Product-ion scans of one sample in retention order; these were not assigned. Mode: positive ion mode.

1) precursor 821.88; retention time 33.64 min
Peak|MZ|intensity
1|538.74|170
2|539.44|5
3|569.54|6
4|679.73|144
5|680.34|83
6|703.55|7
7|704.65|7
8|705.80|7
9|747.02|6
10|749.42|8
11|753.84|5
12|763.62|14
13|802.26|49
14|802.89|33
15|821.90|999

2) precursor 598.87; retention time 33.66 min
Peak|MZ|intensity
1|233.17|84
2|254.75|170
3|334.38|189
4|342.86|145
5|425.68|112
6|441.42|86
7|473.26|748
8|483.29|999
9|503.34|64
10|506.60|94
11|510.55|79
12|530.93|461
13|538.68|303
14|539.57|331
15|540.43|81
16|541.80|184
17|560.56|189
18|567.07|75
19|570.07|392
20|580.41|283
21|581.56|330
22|598.58|293

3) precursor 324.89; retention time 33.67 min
Peak|MZ|intensity
1|196.86|34
2|198.84|67
3|206.79|984
4|208.88|999
5|256.84|761

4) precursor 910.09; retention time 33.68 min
Peak|MZ|intensity
1|626.70|927
2|627.32|661
3|768.03|999
4|768.88|211
5|832.33|22
6|836.81|101
7|851.67|27
8|867.32|30
9|871.44|28
10|880.82|26
11|890.41|95
12|891.51|22
13|909.93|744

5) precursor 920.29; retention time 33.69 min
Peak|MZ|intensity
1|831.98|26
2|846.33|264
3|846.97|999
4|862.14|51
5|874.51|47
6|900.39|121

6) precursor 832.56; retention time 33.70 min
Peak|MZ|intensity
1|431.21|594
2|456.75|448
3|535.44|145
4|574.97|217
5|603.36|191
6|615.02|373
7|621.62|158
8|637.66|466
9|670.60|203
10|672.68|589
11|706.36|296
12|712.47|281
13|717.31|999
14|731.87|529
15|764.40|539
16|765.36|424
17|772.49|292
18|773.69|149
19|774.53|846
20|803.45|682
21|805.33|209
22|813.26|508

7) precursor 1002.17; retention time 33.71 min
Peak|MZ|intensity
1|582.64|169
2|626.81|566
3|690.46|201
4|702.16|236
5|800.11|389
6|808.74|432
7|860.06|290
8|860.69|390
9|874.81|251
10|885.62|157
11|887.28|232
12|887.96|384
13|902.69|999
14|908.94|158
15|928.08|896
16|928.99|464
17|932.22|256
18|941.53|184
19|942.21|356
20|957.84|266
21|962.78|196
22|982.64|346

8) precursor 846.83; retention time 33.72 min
Peak|MZ|intensity
1|499.94|141
2|562.49|280
3|569.01|111
4|593.02|238
5|618.69|87
6|625.20|82
7|646.85|104
8|652.06|446
9|663.45|133
10|694.06|151
11|704.39|220
12|718.45|165
13|746.39|999
14|778.82|580
15|785.48|87
16|788.83|259
17|806.84|270
18|807.52|128
19|808.32|225
20|826.71|315
21|827.46|617
22|846.94|89

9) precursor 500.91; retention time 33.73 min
Peak|MZ|intensity
1|198.91|30
2|206.91|25
3|254.90|34
4|256.82|83
5|258.82|41
6|265.01|60
7|266.87|96
8|268.89|47
9|372.92|162
10|374.80|442
11|380.90|48
12|382.80|760
13|384.94|999
14|432.85|868
15|443.07|115
16|482.81|22

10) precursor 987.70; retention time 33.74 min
Peak|MZ|intensity
1|368.40|36
2|559.58|52
3|701.51|58
4|790.83|28
5|792.66|43
6|793.84|248
7|840.86|44
8|860.98|28
9|877.92|90
10|882.68|82
11|888.16|250
12|895.02|42
13|906.15|52
14|912.92|41
15|928.14|30
16|929.65|107
17|932.30|32
18|958.34|999
19|959.03|232
20|968.26|60
21|970.19|73
22|973.29|39

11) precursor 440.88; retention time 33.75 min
Peak|MZ|intensity
1|206.77|364
2|208.83|139
3|254.90|20
4|256.99|31
5|312.87|29
6|314.81|96
7|322.76|139
8|324.84|240
9|372.78|999
10|380.73|34
11|382.90|228

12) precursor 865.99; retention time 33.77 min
Peak|MZ|intensity
1|277.63|16
2|582.57|686
3|583.31|222
4|715.65|43
5|723.80|572
6|724.47|383
7|746.23|25
8|749.47|20
9|809.45|20
10|837.30|18
11|845.89|43
12|846.72|543
13|865.88|999

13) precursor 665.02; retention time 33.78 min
Peak|MZ|intensity
1|315.03|36
2|389.33|91
3|429.02|56
4|430.76|61
5|433.04|128
6|483.86|42
7|485.78|67
8|487.34|84
9|494.14|44
10|544.85|84
11|546.71|534
12|547.47|43
13|548.77|999
14|601.53|194
15|604.72|114
16|606.87|404
17|608.40|39
18|619.67|102
19|629.92|46
20|635.58|143
21|645.62|100
22|664.78|780

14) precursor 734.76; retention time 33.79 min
Peak|MZ|intensity
1|450.75|70
2|490.88|47
3|498.81|42
4|500.88|77
5|523.72|42
6|545.80|37
7|591.51|49
8|592.35|83
9|606.60|159
10|608.79|566
11|614.79|59
12|616.71|495
13|618.13|117
14|618.85|517
15|661.18|107
16|662.42|127
17|666.73|999
18|676.49|139
19|690.89|114
20|705.13|125
21|706.34|43
22|734.71|902

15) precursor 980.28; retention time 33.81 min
Peak|MZ|intensity
1|325.38|231
2|604.97|283
3|745.75|185
4|746.53|297
5|747.90|196
6|784.62|553
7|786.71|999
8|792.50|167
9|794.77|416
10|796.68|568
11|837.97|166
12|838.84|178
13|845.17|168
14|879.68|259
15|880.59|182
16|905.05|647
17|905.67|292
18|906.28|322
19|912.47|266
20|918.42|176
21|935.92|207
22|962.79|243

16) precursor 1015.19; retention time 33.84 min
Peak|MZ|intensity
1|714.80|435
2|715.77|144
3|723.76|39
4|729.82|40
5|782.80|37
6|828.62|31
7|843.07|98
8|864.90|808
9|865.64|999
10|866.97|51
11|888.65|107
12|889.28|41
13|941.98|29
14|954.31|34
15|956.34|41
16|973.63|85
17|979.37|44
18|981.00|277
19|985.51|34
20|995.94|36
21|1003.03|47
22|1014.91|32

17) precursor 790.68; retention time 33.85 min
Peak|MZ|intensity
1|433.14|26
2|548.86|86
3|554.87|33
4|556.81|78
5|558.74|71
6|604.46|34
7|606.74|63
8|662.77|67
9|664.65|385
10|670.86|47
11|672.69|280
12|674.58|644
13|722.75|999
14|730.69|63
15|732.65|404
16|746.69|42
17|766.90|24
18|772.88|41
19|790.57|23

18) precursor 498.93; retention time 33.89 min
Peak|MZ|intensity
1|254.95|90
2|256.90|56
3|264.89|47
4|266.89|46
5|370.79|46
6|372.83|464
7|380.86|392
8|382.85|999
9|430.74|676
10|440.90|80

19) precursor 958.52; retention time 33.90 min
Peak|MZ|intensity
1|701.72|174
2|702.71|83
3|764.49|419
4|769.30|227
5|778.95|104
6|780.64|360
7|782.60|796
8|784.76|999
9|841.87|97
10|846.96|150
11|859.18|258
12|862.09|150
13|884.88|394
14|885.71|328
15|896.95|130
16|900.05|158
17|902.61|130
18|903.66|87
19|917.92|90
20|928.55|95
21|929.31|227
22|941.14|82

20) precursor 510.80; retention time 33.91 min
Peak|MZ|intensity
1|159.05|33
2|208.78|25
3|256.83|42
4|258.80|76
5|266.85|48
6|374.75|80
7|382.97|226
8|384.81|772
9|391.05|108
10|393.00|527
11|394.88|447
12|443.00|999
13|452.93|41
14|453.63|22
15|492.18|25

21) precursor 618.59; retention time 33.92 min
Peak|MZ|intensity
1|256.85|45
2|258.96|75
3|382.87|67
4|384.97|79
5|386.88|36
6|434.80|27
7|490.26|35
8|490.86|286
9|492.76|658
10|498.87|102
11|500.82|591
12|502.82|650
13|550.78|999
14|558.61|82
15|560.79|152
16|618.41|20

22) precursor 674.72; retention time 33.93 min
Peak|MZ|intensity
1|430.87|58
2|432.88|45
3|438.96|31
4|440.81|76
5|442.88|47
6|490.89|49
7|546.82|130
8|548.78|556
9|554.86|48
10|556.69|475
11|558.81|831
12|606.76|999
13|614.73|21
14|616.61|170
15|635.61|26

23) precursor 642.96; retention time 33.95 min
Peak|MZ|intensity
1|280.91|58
2|289.30|52
3|349.15|61
4|357.56|52
5|400.94|73
6|409.00|89
7|411.04|77
8|449.19|88
9|480.69|55
10|506.87|144
11|514.54|91
12|516.62|628
13|517.42|357
14|524.92|280
15|526.52|335
16|556.85|255
17|570.59|100
18|574.76|999
19|585.77|405
20|625.72|160
21|626.74|132
22|642.81|558

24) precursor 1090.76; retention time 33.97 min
Peak|MZ|intensity
1|778.60|58
2|780.59|59
3|786.64|21
4|788.72|30
5|954.66|113
6|962.61|65
7|964.52|203
8|972.67|43
9|974.52|84
10|980.05|999
11|981.04|275
12|998.43|29
13|1018.34|26
14|1022.54|357
15|1032.62|45
16|1061.83|23
17|1090.83|26

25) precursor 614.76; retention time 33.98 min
Peak|MZ|intensity
1|256.88|22
2|372.79|28
3|380.81|73
4|382.98|131
5|428.80|26
6|430.85|24
7|440.92|29
8|486.83|89
9|488.85|743
10|496.80|320
11|498.82|999
12|546.74|874
13|554.87|53
14|556.69|235
15|600.14|36

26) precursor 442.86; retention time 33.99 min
Peak|MZ|intensity
1|206.92|200
2|208.93|307
3|210.92|39
4|314.78|51
5|316.88|82
6|322.89|27
7|324.97|195
8|326.79|107
9|368.90|28
10|374.88|999
11|382.85|93
12|384.78|164
13|385.44|160

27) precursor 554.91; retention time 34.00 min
Peak|MZ|intensity
1|206.88|63
2|270.40|42
3|303.50|52
4|313.27|145
5|314.19|50
6|397.32|37
7|428.84|999
8|437.00|196
9|438.88|969
10|441.77|42
11|454.50|44
12|476.24|51
13|486.76|600
14|487.37|359
15|494.60|767
16|495.55|281
17|497.13|380
18|514.11|55
19|518.50|157
20|536.60|42
21|537.89|156
22|554.73|70

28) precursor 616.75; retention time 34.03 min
Peak|MZ|intensity
1|254.86|27
2|256.71|24
3|266.92|30
4|372.92|84
5|374.88|43
6|380.91|62
7|382.98|195
8|384.80|104
9|432.89|27
10|443.03|33
11|488.91|262
12|490.75|845
13|497.00|59
14|498.69|603
15|500.87|848
16|548.77|999
17|556.89|47
18|558.69|202

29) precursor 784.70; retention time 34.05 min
Peak|MZ|intensity
1|432.96|58
2|491.23|27
3|492.66|42
4|546.83|36
5|548.90|121
6|550.74|272
7|552.74|106
8|606.70|28
9|608.65|29
10|610.94|69
11|664.74|149
12|665.64|34
13|666.73|999
14|668.63|985
15|669.54|39
16|706.40|36
17|724.55|229
18|726.68|557
19|755.91|116
20|765.14|81
21|767.06|24
22|773.22|29

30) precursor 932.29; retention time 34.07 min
Peak|MZ|intensity
1|648.60|753
2|649.31|486
3|790.06|999
4|791.03|139
5|893.40|23

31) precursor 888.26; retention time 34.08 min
Peak|MZ|intensity
1|604.62|765
2|605.44|555
3|745.96|999
4|746.97|201
5|827.99|43
6|830.35|39
7|848.46|28
8|854.35|24
9|868.32|36
10|868.95|54
11|873.78|56

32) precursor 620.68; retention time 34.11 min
Peak|MZ|intensity
1|258.77|33
2|267.15|35
3|374.79|42
4|376.79|39
5|382.97|60
6|384.89|158
7|386.96|93
8|436.84|35
9|444.73|28
10|491.12|68
11|492.78|439
12|494.79|534
13|500.77|348
14|502.84|999
15|504.82|509
16|552.77|956
17|560.63|124
18|562.86|172
19|591.02|39
20|591.86|36
21|602.82|28
22|620.74|44

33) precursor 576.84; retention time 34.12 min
Peak|MZ|intensity
1|226.85|29
2|335.04|37
3|357.48|26
4|382.83|31
5|390.97|27
6|393.09|46
7|440.91|140
8|448.88|63
9|450.91|310
10|458.94|142
11|459.65|25
12|460.91|97
13|488.06|31
14|491.57|24
15|497.85|43
16|508.91|999
17|517.17|33
18|519.12|83
19|541.95|35
20|546.68|45
21|556.40|59
22|576.59|136

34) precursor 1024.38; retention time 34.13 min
Peak|MZ|intensity
1|551.00|58
2|648.89|321
3|672.45|53
4|741.88|65
5|778.60|104
6|780.74|529
7|781.99|54
8|782.75|481
9|788.70|58
10|790.44|587
11|792.55|226
12|865.48|80
13|902.38|94
14|909.80|122
15|931.45|62
16|956.50|999
17|961.17|100
18|965.54|169
19|980.12|162
20|994.18|106
21|995.10|114
22|1005.40|95

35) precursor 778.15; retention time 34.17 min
Peak|MZ|intensity
1|430.93|31
2|494.54|150
3|495.30|164
4|544.87|58
5|546.79|165
6|589.87|33
7|602.79|42
8|604.56|29
9|618.08|25
10|635.80|579
11|636.77|72
12|650.76|22
13|660.47|193
14|661.40|41
15|662.70|999
16|705.06|21
17|720.49|297
18|734.05|54
19|749.27|86
20|754.66|23
21|758.63|150
22|777.83|577

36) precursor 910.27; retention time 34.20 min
Peak|MZ|intensity
1|626.83|999
2|627.81|99
3|768.00|659
4|768.87|114
5|836.67|35
6|837.48|25
7|890.36|26
8|909.94|111

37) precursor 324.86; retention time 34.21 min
Peak|MZ|intensity
1|196.94|23
2|198.79|73
3|206.89|999
4|208.92|983
5|256.83|799

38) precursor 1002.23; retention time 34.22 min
Peak|MZ|intensity
1|626.73|975
2|676.80|388
3|768.05|771
4|784.96|284
5|794.14|581
6|807.71|332
7|808.66|999
8|813.82|445
9|860.11|820
10|865.36|449
11|874.07|895
12|888.25|760
13|902.40|831
14|903.02|526
15|917.77|325
16|942.26|311
17|957.75|487
18|963.49|744
19|965.46|368
20|972.09|671
21|973.19|281
22|982.80|332

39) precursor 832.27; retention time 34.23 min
Peak|MZ|intensity
1|575.68|358
2|636.86|138
3|637.85|270
4|682.35|301
5|704.13|390
6|705.78|146
7|714.89|249
8|716.47|357
9|717.10|427
10|732.10|999
11|752.52|131
12|756.11|181
13|757.96|139
14|763.50|136
15|764.89|208
16|773.13|140
17|774.03|293
18|787.93|332
19|804.04|215
20|812.20|508
21|816.20|334
22|817.40|188

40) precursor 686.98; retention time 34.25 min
Peak|MZ|intensity
1|324.98|25
2|391.59|34
3|444.73|31
4|450.95|98
5|452.87|24
6|500.97|42
7|505.82|22
8|550.78|125
9|558.90|391
10|560.75|437
11|566.56|29
12|568.78|331
13|570.89|444
14|615.78|21
15|618.83|999
16|626.66|87
17|627.81|34
18|628.79|131
19|669.78|69
20|672.78|64
21|675.32|38
22|686.72|133

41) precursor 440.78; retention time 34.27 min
Peak|MZ|intensity
1|206.83|302
2|208.87|202
3|312.94|23
4|314.79|126
5|322.96|120
6|324.93|267
7|372.76|999
8|381.02|46
9|382.87|240

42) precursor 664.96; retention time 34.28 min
Peak|MZ|intensity
1|311.65|45
2|363.04|27
3|430.95|127
4|432.80|66
5|449.63|33
6|482.44|30
7|490.79|51
8|497.78|33
9|538.83|48
10|546.77|464
11|548.70|999
12|563.41|32
13|596.51|68
14|604.75|88
15|605.62|32
16|606.59|189
17|619.58|40
18|622.00|46
19|627.83|32
20|646.52|27
21|655.78|101
22|664.67|535

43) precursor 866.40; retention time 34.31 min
Peak|MZ|intensity
1|582.57|458
2|583.33|480
3|626.86|36
4|723.66|409
5|724.38|557
6|750.70|39
7|827.62|32
8|846.89|999
9|847.73|40

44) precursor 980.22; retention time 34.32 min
Peak|MZ|intensity
1|604.95|942
2|670.15|307
3|746.01|614
4|784.72|506
5|786.62|999
6|794.76|514
7|796.66|589
8|832.09|909
9|838.96|248
10|852.10|280
11|863.78|263
12|866.54|534
13|880.97|224
14|906.28|268
15|921.87|264
16|925.39|329
17|940.47|202
18|942.21|434
19|951.07|380
20|957.04|369
21|960.97|335
22|961.57|299

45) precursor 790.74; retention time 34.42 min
Peak|MZ|intensity
1|430.77|37
2|488.84|23
3|546.80|49
4|548.94|69
5|556.66|86
6|558.72|48
7|604.80|28
8|606.66|110
9|614.69|35
10|616.85|28
11|662.67|114
12|664.65|448
13|670.61|82
14|672.76|374
15|674.69|669
16|722.70|999
17|730.66|105
18|731.33|38
19|732.69|319
20|748.18|32
21|771.18|23
22|772.77|22

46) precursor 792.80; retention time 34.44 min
Peak|MZ|intensity
1|550.77|24
2|558.77|78
3|606.72|53
4|608.71|53
5|664.81|134
6|666.70|363
7|672.68|44
8|674.75|351
9|676.74|590
10|724.57|999
11|732.74|110
12|734.85|308
13|754.17|23
14|774.13|24
15|778.27|24

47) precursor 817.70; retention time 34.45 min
Peak|MZ|intensity
1|463.49|220
2|553.76|192
3|561.53|338
4|689.88|204
5|691.81|357
6|700.80|672
7|701.86|250
8|717.39|325
9|732.95|620
10|738.92|192
11|749.64|999
12|750.49|249
13|758.91|276
14|768.58|385
15|771.28|329
16|778.17|360
17|779.82|184
18|782.07|262
19|795.95|306
20|798.76|487
21|811.77|292
22|817.77|561

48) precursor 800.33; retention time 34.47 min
Peak|MZ|intensity
1|516.73|557
2|558.70|39
3|566.23|34
4|614.83|28
5|616.75|29
6|657.68|292
7|658.42|281
8|664.80|54
9|672.79|110
10|674.65|240
11|680.56|32
12|682.73|154
13|684.71|281
14|727.61|30
15|732.64|999
16|736.82|30
17|740.88|56
18|741.86|54
19|742.73|223
20|756.68|39
21|770.91|74
22|785.84|39

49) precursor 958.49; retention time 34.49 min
Peak|MZ|intensity
1|582.54|210
2|709.59|140
3|764.70|291
4|780.79|331
5|782.67|999
6|784.73|764
7|816.46|137
8|820.26|70
9|822.67|89
10|829.92|268
11|858.54|140
12|865.93|73
13|884.71|129
14|885.56|143
15|896.58|178
16|900.04|69
17|903.64|217
18|919.46|100
19|921.48|75
20|923.37|185
21|935.27|108
22|939.92|117

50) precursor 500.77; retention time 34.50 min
Peak|MZ|intensity
1|208.82|25
2|256.89|98
3|258.92|51
4|264.93|57
5|266.94|89
6|372.84|235
7|374.67|558
8|380.95|92
9|382.75|980
10|384.89|999
11|432.86|882
12|440.94|37
13|442.94|143
14|481.45|27

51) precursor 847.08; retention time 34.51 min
Peak|MZ|intensity
1|426.86|421
2|547.57|482
3|555.26|263
4|556.78|135
5|591.69|300
6|608.56|197
7|619.79|208
8|652.04|999
9|678.55|240
10|696.95|138
11|729.01|578
12|730.75|331
13|746.80|358
14|774.29|717
15|778.93|769
16|787.41|253
17|791.19|224
18|802.08|136
19|810.92|197
20|817.98|369
21|827.28|367
22|846.87|251

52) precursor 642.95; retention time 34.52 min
Peak|MZ|intensity
1|258.65|181
2|283.73|79
3|407.19|85
4|408.78|87
5|430.39|90
6|474.61|186
7|506.77|356
8|514.67|80
9|516.75|500
10|517.56|106
11|524.81|359
12|526.94|278
13|535.55|87
14|543.43|85
15|555.59|150
16|574.83|934
17|584.35|116
18|585.72|348
19|612.81|93
20|624.05|225
21|625.90|230
22|642.58|999

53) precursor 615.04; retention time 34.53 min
Peak|MZ|intensity
1|254.90|51
2|256.86|30
3|372.83|29
4|380.85|104
5|382.95|170
6|430.78|21
7|486.66|117
8|488.75|730
9|496.90|306
10|498.90|999
11|546.74|909
12|556.78|175
13|557.73|23

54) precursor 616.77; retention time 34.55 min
Peak|MZ|intensity
1|256.85|31
2|372.75|62
3|375.01|36
4|380.97|40
5|382.99|187
6|384.74|68
7|430.82|30
8|432.94|42
9|488.82|224
10|490.72|710
11|496.98|58
12|498.71|578
13|500.78|904
14|548.81|999
15|556.79|86
16|558.75|174
17|616.47|22

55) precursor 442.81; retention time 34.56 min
Peak|MZ|intensity
1|206.92|250
2|208.87|290
3|211.01|20
4|254.94|24
5|256.86|31
6|258.92|23
7|314.97|57
8|316.82|92
9|322.90|25
10|324.94|205
11|326.91|169
12|369.04|80
13|374.92|999
14|382.93|90
15|384.76|158
16|385.45|90

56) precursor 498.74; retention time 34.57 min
Peak|MZ|intensity
1|254.79|38
2|256.90|65
3|264.91|101
4|266.98|41
5|370.94|54
6|372.96|438
7|381.00|363
8|382.76|999
9|430.80|677
10|431.42|24
11|440.70|79

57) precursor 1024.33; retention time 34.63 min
Peak|MZ|intensity
1|557.75|59
2|618.24|46
3|648.93|184
4|780.65|450
5|782.64|537
6|788.63|121
7|790.06|455
8|790.75|156
9|791.40|50
10|792.70|264
11|887.08|43
12|896.34|51
13|911.09|66
14|949.59|46
15|955.91|194
16|956.56|999
17|961.45|42
18|965.92|51
19|966.57|164
20|994.07|256
21|995.06|102
22|1006.15|47

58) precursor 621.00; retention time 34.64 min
Peak|MZ|intensity
1|256.73|31
2|258.80|23
3|264.84|32
4|269.00|32
5|374.83|66
6|382.90|57
7|384.87|172
8|386.85|70
9|388.67|51
10|444.71|27
11|447.52|30
12|492.90|390
13|494.82|498
14|500.92|268
15|502.75|630
16|504.61|354
17|552.78|999
18|560.66|216
19|562.85|136
20|601.02|70
21|606.22|42
22|621.21|26

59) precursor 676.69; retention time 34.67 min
Peak|MZ|intensity
1|432.82|52
2|434.81|28
3|440.84|56
4|442.92|87
5|490.82|63
6|492.80|43
7|500.55|23
8|548.83|186
9|550.83|394
10|556.80|56
11|558.86|514
12|560.69|545
13|608.76|999
14|616.64|47
15|618.71|132
16|665.64|22
17|667.69|22

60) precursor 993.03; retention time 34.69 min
Peak|MZ|intensity
1|693.12|136
2|701.74|115
3|702.60|124
4|703.58|190
5|780.71|255
6|788.63|571
7|798.75|714
8|806.64|135
9|808.63|190
10|814.92|155
11|842.77|314
12|843.43|999
13|874.80|120
14|876.54|152
15|881.70|278
16|919.47|782
17|924.33|129
18|934.94|160
19|949.95|143
20|963.70|167
21|973.08|724
22|973.93|145

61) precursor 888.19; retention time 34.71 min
Peak|MZ|intensity
1|604.79|999
2|605.71|86
3|745.73|554
4|746.45|448
5|829.37|32
6|858.07|29
7|873.58|33

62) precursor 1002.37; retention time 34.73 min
Peak|MZ|intensity
1|305.62|184
2|626.80|999
3|627.75|449
4|720.09|147
5|768.27|965
6|808.56|312
7|812.03|189
8|856.97|159
9|859.97|523
10|860.62|233
11|874.71|196
12|888.40|243
13|902.61|707
14|903.30|207
15|919.49|330
16|928.19|387
17|928.87|973
18|938.87|194
19|956.00|176
20|958.11|320
21|972.81|185
22|983.13|289

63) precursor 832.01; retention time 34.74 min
Peak|MZ|intensity
1|545.53|90
2|637.70|999
3|648.76|94
4|672.80|127
5|713.41|134
6|716.85|271
7|731.90|411
8|732.76|185
9|737.39|92
10|739.64|227
11|746.83|200
12|763.83|87
13|764.53|358
14|772.02|174
15|780.16|90
16|782.42|116
17|787.79|230
18|802.93|85
19|812.04|255
20|817.57|139
21|820.85|137
22|832.00|470

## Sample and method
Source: Actaea racemosa
MS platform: LTQ XL
Material: seed extract
Data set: Analysis of botanicals and botanical supplements by LC-MS/MS-based molecular networking: approaches for annotating plant metabolites and authentication
